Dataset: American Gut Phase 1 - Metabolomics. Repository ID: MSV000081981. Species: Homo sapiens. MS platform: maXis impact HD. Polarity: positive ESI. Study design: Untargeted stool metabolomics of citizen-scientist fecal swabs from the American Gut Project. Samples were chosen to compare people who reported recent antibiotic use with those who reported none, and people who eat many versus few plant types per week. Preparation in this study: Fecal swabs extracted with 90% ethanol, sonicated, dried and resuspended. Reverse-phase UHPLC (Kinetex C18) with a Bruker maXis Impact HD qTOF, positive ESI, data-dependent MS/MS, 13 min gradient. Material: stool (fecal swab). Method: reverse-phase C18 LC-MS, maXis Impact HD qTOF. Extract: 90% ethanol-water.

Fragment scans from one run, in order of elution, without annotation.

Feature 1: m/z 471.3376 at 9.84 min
'101.075': 69,
'174.090': 58,
'191.012': 44,
'234.026': 46,
'403.963': 44,
'467.817': 44,
'468.306': 71,
'468.535': 100,
'468.572': 48,
'469.356': 46

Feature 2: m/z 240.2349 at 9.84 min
'80.947': 44,
'85.101': 100,
'111.104': 51,
'112.110': 53,
'124.127': 72,
'126.132': 56,
'195.123': 53,
'197.993': 79,
'198.222': 65,
'217.981': 47

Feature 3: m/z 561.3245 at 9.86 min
'124.088': 7,
'192.077': 7,
'502.543': 8,
'517.324': 13,
'521.275': 7,
'536.974': 7,
'538.992': 7,
'559.383': 89,
'559.515': 28,
'561.323': 100

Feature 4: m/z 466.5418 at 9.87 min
'131.040': 55,
'158.967': 100,
'162.998': 83,
'212.024': 67,
'239.148': 57,
'265.145': 64,
'331.748': 62,
'352.812': 57,
'407.232': 62,
'436.763': 67

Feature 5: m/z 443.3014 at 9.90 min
'107.961': 43,
'147.014': 43,
'162.995': 46,
'233.027': 61,
'248.968': 46,
'254.217': 43,
'305.146': 46,
'377.199': 45,
'441.315': 100,
'441.505': 52

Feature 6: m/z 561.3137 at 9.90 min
'158.974': 13,
'182.190': 8,
'226.956': 11,
'282.273': 9,
'418.988': 9,
'469.324': 9,
'515.323': 16,
'538.332': 7,
'559.387': 100,
'559.516': 48

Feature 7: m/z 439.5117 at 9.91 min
'87.043': 26,
'98.984': 22,
'201.954': 18,
'203.135': 23,
'217.194': 28,
'233.027': 17,
'237.185': 15,
'325.993': 20,
'437.190': 100,
'437.235': 70

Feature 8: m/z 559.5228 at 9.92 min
'87.042': 47,
'90.978': 48,
'126.068': 45,
'140.062': 47,
'342.770': 47,
'448.887': 52,
'458.279': 52,
'461.009': 52,
'515.323': 100,
'556.378': 47

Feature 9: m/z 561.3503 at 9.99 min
'139.136': 10,
'263.227': 10,
'282.272': 10,
'310.323': 12,
'357.150': 9,
'481.678': 11,
'516.317': 10,
'522.988': 10,
'559.386': 100,
'559.519': 42

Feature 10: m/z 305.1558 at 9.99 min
'105.005': 12,
'169.037': 9,
'190.019': 24,
'200.039': 7,
'201.122': 7,
'212.236': 17,
'283.025': 11,
'303.181': 9,
'303.306': 7,
'305.159': 100

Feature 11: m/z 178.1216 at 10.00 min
'119.050': 7,
'122.081': 6,
'161.071': 5,
'178.121': 100

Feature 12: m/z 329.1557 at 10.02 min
'158.963': 12,
'162.992': 6,
'165.109': 6,
'184.987': 6,
'207.129': 16,
'262.055': 7,
'282.283': 6,
'285.137': 7,
'327.209': 11,
'329.157': 100

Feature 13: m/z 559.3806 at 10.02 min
'115.114': 7,
'133.087': 5,
'226.951': 13,
'293.167': 5,
'420.028': 6,
'515.318': 9,
'516.324': 6,
'557.364': 9,
'557.427': 9,
'559.382': 100

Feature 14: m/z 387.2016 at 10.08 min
'90.976': 10,
'148.005': 7,
'171.022': 9,
'225.078': 7,
'280.127': 10,
'284.161': 8,
'298.052': 9,
'341.191': 7,
'385.262': 32,
'387.199': 100

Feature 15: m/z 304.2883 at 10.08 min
'80.951': 44,
'91.056': 100,
'104.011': 47,
'168.013': 44,
'182.118': 56,
'190.016': 63,
'199.074': 42,
'212.234': 78,
'302.272': 51,
'302.306': 71

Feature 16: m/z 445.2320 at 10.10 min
'80.950': 13,
'191.102': 20,
'191.182': 24,
'223.977': 19,
'254.139': 18,
'283.150': 18,
'399.233': 22,
'402.312': 17,
'443.303': 93,
'443.332': 100

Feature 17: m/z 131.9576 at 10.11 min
'86.095': 14,
'87.099': 12,
'121.963': 100,
'125.967': 8,
'131.960': 13

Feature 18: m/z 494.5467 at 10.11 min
'89.061': 62,
'135.082': 62,
'190.903': 95,
'224.028': 79,
'233.022': 71,
'242.285': 83,
'266.935': 67,
'288.937': 64,
'356.982': 76,
'492.548': 100

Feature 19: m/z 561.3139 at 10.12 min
'90.976': 8,
'177.860': 12,
'226.953': 12,
'282.280': 13,
'505.324': 9,
'515.346': 13,
'559.332': 14,
'559.383': 100,
'559.514': 45,
'561.322': 97

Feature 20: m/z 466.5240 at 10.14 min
'89.060': 81,
'107.966': 62,
'141.073': 60,
'148.014': 55,
'199.093': 69,
'210.842': 62,
'261.131': 57,
'265.102': 60,
'297.084': 100,
'348.978': 55

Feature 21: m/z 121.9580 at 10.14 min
'82.065': 100

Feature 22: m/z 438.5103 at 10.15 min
'90.977': 71,
'113.017': 80,
'190.904': 86,
'191.019': 80,
'211.042': 80,
'216.915': 80,
'233.023': 94,
'254.946': 94,
'356.171': 74,
'399.145': 100

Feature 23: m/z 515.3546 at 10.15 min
'133.085': 10,
'140.971': 8,
'154.865': 10,
'175.149': 9,
'233.021': 15,
'339.157': 9,
'430.991': 8,
'512.751': 10,
'513.373': 8,
'515.351': 100

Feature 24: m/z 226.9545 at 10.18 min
'90.975': 100,
'145.039': 6,
'158.960': 40,
'184.079': 5,
'205.036': 7,
'205.993': 10,
'212.106': 6

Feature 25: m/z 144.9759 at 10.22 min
'121.965': 100,
'131.960': 12

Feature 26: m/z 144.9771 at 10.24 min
'121.965': 100,
'131.960': 13

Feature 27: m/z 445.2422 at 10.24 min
'90.979': 7,
'141.978': 5,
'147.017': 6,
'198.021': 7,
'211.041': 7,
'226.952': 6,
'399.142': 7,
'399.225': 11,
'443.308': 31,
'445.240': 100

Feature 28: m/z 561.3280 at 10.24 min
'273.186': 7,
'274.151': 8,
'314.983': 8,
'334.977': 7,
'353.235': 7,
'457.293': 11,
'515.318': 10,
'559.380': 100,
'559.518': 32,
'561.324': 91

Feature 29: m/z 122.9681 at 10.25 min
'83.062': 100,
'98.948': 73

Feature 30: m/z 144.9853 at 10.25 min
'121.965': 100,
'123.965': 2,
'131.961': 12

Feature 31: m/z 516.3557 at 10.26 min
'158.962': 100,
'226.932': 74,
'295.888': 54,
'313.229': 59,
'339.206': 61,
'390.970': 83,
'425.148': 70,
'450.940': 65,
'513.369': 96,
'514.417': 83

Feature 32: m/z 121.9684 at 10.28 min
'121.965': 100,
'122.073': 9,
'122.095': 5

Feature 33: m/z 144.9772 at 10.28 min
'121.965': 100,
'123.963': 2,
'131.961': 10,
'144.981': 26

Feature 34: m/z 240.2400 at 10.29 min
'139.111': 29,
'181.197': 100

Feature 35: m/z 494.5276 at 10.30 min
'128.952': 66,
'158.949': 71,
'190.023': 63,
'207.071': 79,
'242.247': 76,
'244.251': 79,
'270.282': 100,
'285.294': 71,
'375.267': 68,
'440.886': 74

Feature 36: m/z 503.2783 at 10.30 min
'218.007': 10,
'232.981': 8,
'368.995': 8,
'377.014': 8,
'399.237': 8,
'437.187': 10,
'438.209': 9,
'458.455': 11,
'501.342': 36,
'503.282': 100

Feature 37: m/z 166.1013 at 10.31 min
'124.086': 75,
'125.078': 13,
'125.099': 5,
'125.960': 3,
'148.087': 7,
'149.103': 4,
'166.097': 100

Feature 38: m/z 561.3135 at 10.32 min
'225.096': 9,
'226.949': 10,
'282.278': 7,
'298.975': 7,
'515.318': 11,
'516.324': 13,
'554.650': 12,
'558.499': 8,
'559.378': 100,
'559.515': 60

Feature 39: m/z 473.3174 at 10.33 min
'80.937': 6,
'169.037': 8,
'221.123': 9,
'239.087': 6,
'268.949': 10,
'295.892': 7,
'470.355': 10,
'471.274': 14,
'471.330': 100,
'473.312': 47

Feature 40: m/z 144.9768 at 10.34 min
'121.965': 100,
'122.968': 3,
'123.963': 3,
'131.961': 13

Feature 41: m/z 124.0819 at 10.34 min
'83.059': 2,
'90.123': 1,
'108.071': 1,
'110.943': 1,
'122.122': 1,
'124.086': 100

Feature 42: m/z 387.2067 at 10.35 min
'200.044': 5,
'283.160': 6,
'299.152': 5,
'302.169': 5,
'309.090': 5,
'318.974': 5,
'367.255': 5,
'385.248': 32,
'385.289': 15,
'387.201': 100

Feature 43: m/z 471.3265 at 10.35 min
'90.976': 7,
'104.008': 8,
'186.193': 7,
'282.107': 8,
'335.041': 9,
'400.999': 9,
'404.977': 6,
'468.360': 6,
'468.536': 8,
'471.327': 100

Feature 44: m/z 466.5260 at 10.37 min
'80.951': 44,
'152.144': 38,
'158.025': 34,
'158.963': 100,
'162.998': 37,
'270.317': 58,
'331.004': 31,
'427.030': 36,
'464.301': 48,
'464.515': 38

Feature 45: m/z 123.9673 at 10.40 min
'83.061': 100

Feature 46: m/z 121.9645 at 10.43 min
'108.943': 2,
'121.965': 100

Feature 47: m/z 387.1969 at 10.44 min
'80.952': 10,
'168.034': 12,
'218.919': 9,
'241.034': 8,
'283.149': 7,
'318.011': 9,
'345.174': 7,
'385.251': 38,
'385.298': 7,
'387.199': 100

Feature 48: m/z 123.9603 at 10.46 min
'83.061': 23,
'84.055': 9,
'123.964': 100

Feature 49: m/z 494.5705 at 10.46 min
'236.877': 2,
'240.982': 2,
'268.728': 3,
'271.158': 3,
'326.879': 2,
'378.999': 3,
'421.807': 3,
'451.019': 4,
'492.547': 4,
'494.566': 100

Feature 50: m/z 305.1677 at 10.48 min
'87.978': 70,
'104.009': 51,
'147.014': 55,
'169.042': 45,
'171.019': 53,
'190.024': 100,
'258.984': 40,
'259.009': 53,
'262.081': 38,
'303.173': 53

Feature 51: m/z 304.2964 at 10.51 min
'87.979': 17,
'90.976': 10,
'91.054': 19,
'140.973': 8,
'147.013': 7,
'191.157': 10,
'258.001': 12,
'284.300': 11,
'302.298': 21,
'304.299': 100
